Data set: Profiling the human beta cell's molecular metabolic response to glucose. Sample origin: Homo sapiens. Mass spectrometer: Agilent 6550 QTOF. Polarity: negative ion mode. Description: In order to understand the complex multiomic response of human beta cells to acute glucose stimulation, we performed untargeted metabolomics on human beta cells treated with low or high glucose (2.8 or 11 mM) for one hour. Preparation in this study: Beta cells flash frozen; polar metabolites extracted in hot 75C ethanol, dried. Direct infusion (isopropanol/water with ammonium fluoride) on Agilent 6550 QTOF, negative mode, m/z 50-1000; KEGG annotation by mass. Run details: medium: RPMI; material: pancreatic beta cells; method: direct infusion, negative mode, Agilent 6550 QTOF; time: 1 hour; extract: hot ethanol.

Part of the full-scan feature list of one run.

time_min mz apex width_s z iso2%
0.25 498.050 8.4e3 4 - -
0.25 524.066 7.4e3 4 - -
0.27 414.076 8.5e3 6 - -
0.27 267.065 8.3e3 6 - -
0.27 694.958 8.2e3 18 - -
0.27 644.958 7.1e3 17 - -
0.28 361.061 7.4e3 4 - -
0.28 589.174 6.4e3 5 - -
0.29 324.083 7.6e3 4 - -
0.29 344.977 7.6e3 17 - -
0.29 653.438 6.3e3 5 - -
0.29 162.942 5.5e3 6 - -
0.29 165.040 5.4e3 16 - -
0.30 744.951 8.2e3 12 - -
0.30 241.055 8.1e3 17 - -
0.30 133.923 8.1e3 8 - -
0.30 98.939 7.5e3 8 - -
0.30 156.980 6.6e3 7 - -
0.30 144.991 6.4e3 9 - -
0.30 373.065 5.7e3 4 - -
0.30 367.104 5.4e3 4 - -
0.30 680.955 4.8e3 16 - -
0.30 806.598 4.6e3 4 - -
0.31 246.019 6.0e3 12 - -
0.31 579.024 4.8e3 6 - -
0.33 544.965 8.3e3 18 - -
0.33 844.945 7.2e3 9 - -
0.33 84.011 4.5e3 5 - -
0.34 115.040 5.8e3 14 - -
0.34 307.213 5.7e3 15 - -
0.34 195.080 5.2e3 14 - -
0.34 149.097 4.9e3 12 - -
0.34 213.185 4.9e3 16 - -
0.34 102.931 4.2e3 8 - -
0.34 131.035 4.0e3 12 - -
0.34 127.053 3.8e3 9 - -
0.34 381.978 3.1e3 7 - -
0.35 157.087 7.3e3 15 - -
0.35 223.000 5.5e3 10 - -
0.35 281.985 3.1e3 12 - -
0.35 250.145 3.1e3 12 - -
0.36 200.004 5.5e3 13 - -
0.36 201.076 3.6e3 13 - -
0.36 84.990 3.0e3 13 - -
0.36 207.166 2.9e3 12 - -
0.36 321.228 2.8e3 11 - -
0.36 111.933 2.7e3 9 - -
0.36 264.160 2.3e3 11 - -
0.36 172.973 2.0e3 4 - -
0.37 92.995 5.0e3 14 - -
0.37 82.961 3.1e3 12 - -
0.37 311.221 2.1e3 10 - -
0.39 173.118 5.5e3 15 - -
0.39 341.936 3.2e3 11 - -
0.39 301.971 2.8e3 11 - -
0.39 337.925 2.5e3 12 - -
0.39 336.326 2.1e3 9 - -
0.40 168.836 6.0e3 12 - -
0.40 349.275 5.5e3 15 - -
0.40 257.969 4.9e3 13 - -
0.40 294.981 4.0e3 12 - -
0.40 283.980 3.6e3 12 - -
0.40 183.102 3.4e3 10 - -
0.40 297.992 2.9e3 13 - -
0.40 93.045 2.4e3 10 - -
0.40 233.027 1.9e3 9 - -
0.40 165.055 1.8e3 9 - -
0.41 149.979 8.0e3 14 - -
0.41 259.983 7.5e3 14 - -
0.41 65.001 3.9e3 14 - -
0.41 159.102 3.7e3 9 - -
0.41 241.992 2.3e3 8 - -
0.41 738.943 2.0e3 9 - -
0.41 249.004 1.9e3 8 - -
0.41 303.231 1.8e3 5 - -
0.42 176.949 5.1e3 12 - -
0.42 199.094 4.5e3 14 - -
0.42 219.175 3.7e3 12 - -
0.42 198.913 3.0e3 12 - -
0.42 185.045 2.4e3 8 - -
0.42 255.196 2.4e3 10 - -
0.42 298.246 2.2e3 8 - -
0.42 298.984 2.1e3 8 - -
0.42 309.278 2.1e3 8 - -
0.42 378.309 2.0e3 8 - -
0.42 153.055 1.8e3 9 - -
0.42 297.278 1.7e3 9 - -
0.43 117.045 8.0e3 12 - -
0.43 166.976 5.3e3 9 - -
0.43 267.232 2.1e3 9 - -
0.43 216.999 1.7e3 4 - -
0.43 189.076 1.7e3 7 - -
0.45 185.076 8.1e3 16 - -
0.45 76.970 7.8e3 17 - -
0.45 86.007 3.9e3 12 - -
0.45 358.933 3.3e3 10 - -
0.45 638.950 2.8e3 9 - -
0.45 198.897 2.3e3 6 - -
0.45 229.143 2.1e3 9 - -
0.45 237.968 1.9e3 4 - -
0.45 227.128 1.9e3 7 - -
0.45 431.975 1.6e3 6 - -
0.46 377.306 6.4e3 16 - -
0.46 142.940 4.4e3 14 - -
0.46 200.173 3.6e3 12 - -
0.46 677.975 3.4e3 14 - -
0.46 193.005 3.2e3 10 - -
0.46 146.024 3.0e3 12 - -
0.46 470.946 2.5e3 12 - -
0.46 111.081 2.4e3 9 - -
0.46 140.946 2.4e3 8 - -
0.46 181.086 2.2e3 4 - -
0.46 163.061 2.2e3 6 - -
0.46 481.972 1.7e3 5 - -
0.46 171.832 1.6e3 4 - -
0.46 91.022 1.5e3 4 - -
0.47 172.997 4.5e3 13 - -
0.47 399.186 2.0e3 7 - -
0.47 241.144 1.9e3 8 - -
0.47 254.221 1.5e3 4 - -
0.48 170.833 8.4e3 13 - -
0.48 172.830 6.9e3 12 - -
0.48 167.071 1.9e3 5 - -
0.48 167.835 1.6e3 4 - -
0.48 413.195 1.6e3 4 - -
0.48 215.128 1.4e3 5 - -
0.48 283.190 1.4e3 5 - -
0.49 194.988 7.8e3 17 - -
0.49 146.969 6.4e3 11 - -
0.49 716.975 5.6e3 14 - -
0.49 143.071 5.3e3 15 - -
0.49 280.235 4.1e3 14 - -
0.49 357.140 4.1e3 14 - -
0.49 277.052 3.2e3 12 - -
0.49 155.071 2.9e3 12 - -
0.49 95.025 2.9e3 12 - -
0.49 176.931 2.5e3 11 - -
0.49 588.955 2.5e3 10 - -
0.49 113.060 2.5e3 9 - -
0.49 158.988 2.3e3 4 - -
0.49 215.165 2.2e3 9 - -
0.49 270.250 2.1e3 7 - -
0.49 155.107 2.1e3 9 - -
0.49 213.112 2.0e3 7 - -
0.49 308.260 2.0e3 9 - -
0.49 118.029 1.8e3 6 - -
0.49 197.081 1.7e3 7 - -
0.49 64.005 1.7e3 6 - -
0.49 182.988 1.5e3 4 - -
0.51 192.082 6.9e3 15 - -
0.51 87.045 4.7e3 14 - -
0.51 185.118 4.6e3 15 - -
0.51 95.014 3.8e3 12 - -
0.51 107.050 3.2e3 12 - -
0.51 156.942 3.2e3 10 - -
0.51 111.045 3.1e3 13 - -
0.51 138.890 2.8e3 8 - -
0.51 98.024 2.8e3 10 - -
0.51 201.149 2.7e3 9 - -
0.51 150.999 2.4e3 9 - -
0.51 538.957 2.3e3 9 - -
0.51 111.947 1.9e3 4 - -
0.51 280.183 1.4e3 4 - -
0.52 293.197 7.1e3 17 - -
0.52 244.985 6.1e3 16 - -
0.52 141.020 5.8e3 15 - -
0.52 261.149 4.1e3 14 - -
0.52 158.126 3.2e3 12 - -
0.52 110.007 1.7e3 4 - -
0.52 136.862 1.6e3 4 - -
0.53 178.066 8.0e3 17 - -
0.53 207.921 4.5e3 14 - -
0.53 233.009 3.4e3 3 - -
0.69 267.065 8.4e3 6 - -
0.70 662.099 8.6e3 6 - -
0.70 825.600 8.3e3 7 - -
0.71 884.710 8.0e3 4 - -
0.71 361.060 7.5e3 5 - -
0.71 658.182 7.4e3 3 - -
0.71 547.072 6.1e3 4 - -
0.73 133.923 7.5e3 9 - -
0.73 367.104 5.9e3 4 - -
0.73 373.065 5.1e3 5 - -
0.75 806.596 4.0e3 4 - -
0.77 130.928 2.9e3 8 - -
0.82 245.024 2.8e3 6 - -
0.83 321.227 2.8e3 7 - -
0.84 342.979 2.4e3 6 - -
0.85 126.905 2.0e3 4 - -
0.85 196.023 1.9e3 4 - -
0.87 470.946 2.7e3 6 - -
